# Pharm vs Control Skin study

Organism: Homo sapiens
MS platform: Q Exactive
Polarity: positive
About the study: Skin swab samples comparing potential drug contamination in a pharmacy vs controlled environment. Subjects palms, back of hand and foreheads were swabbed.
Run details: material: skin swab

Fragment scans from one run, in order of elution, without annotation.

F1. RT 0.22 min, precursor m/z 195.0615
84.960 = 54, 100.025 = 16, 102.970 = 5, 109.959 = 18, 112.967 = 9, 126.040 = 9, 130.997 = 22, 131.019 = 11, 140.003 = 75, 142.035 = 4, 149.008 = 100, 151.981 = 4, 152.012 = 7, 153.949 = 10, 154.035 = 42, 158.972 = 4, 161.017 = 5, 171.959 = 6, 172.046 = 15, 180.950 = 4, 189.955 = 7, 190.055 = 5

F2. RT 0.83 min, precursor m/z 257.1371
89.060 = 10, 95.049 = 9, 99.044 = 14, 107.086 = 8, 111.081 = 14, 115.150 = 6, 177.991 = 6, 179.106 = 7, 180.800 = 7, 239.127 = 11, 240.153 = 7, 257.136 = 100

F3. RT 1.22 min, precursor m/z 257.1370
54.979 = 5, 78.070 = 14, 83.050 = 6, 95.049 = 10, 95.086 = 11, 98.984 = 10, 99.044 = 10, 109.065 = 8, 111.081 = 8, 193.086 = 8, 221.080 = 7, 239.126 = 8, 240.003 = 8, 257.137 = 100

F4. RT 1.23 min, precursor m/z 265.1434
78.069 = 50, 93.070 = 40, 95.049 = 37, 95.086 = 39, 105.070 = 57, 113.060 = 34, 119.085 = 67, 120.081 = 77, 135.081 = 79, 145.102 = 37, 159.080 = 40, 159.117 = 44, 161.097 = 58, 165.091 = 42, 173.096 = 35, 175.075 = 98, 175.112 = 60, 187.112 = 63, 201.127 = 35, 229.123 = 45, 247.132 = 58, 265.143 = 100

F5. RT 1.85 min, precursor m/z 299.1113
81.034 = 10, 95.049 = 9, 99.044 = 9, 137.060 = 9, 153.091 = 9, 179.071 = 8, 263.090 = 8, 263.128 = 10, 281.138 = 21, 299.110 = 100
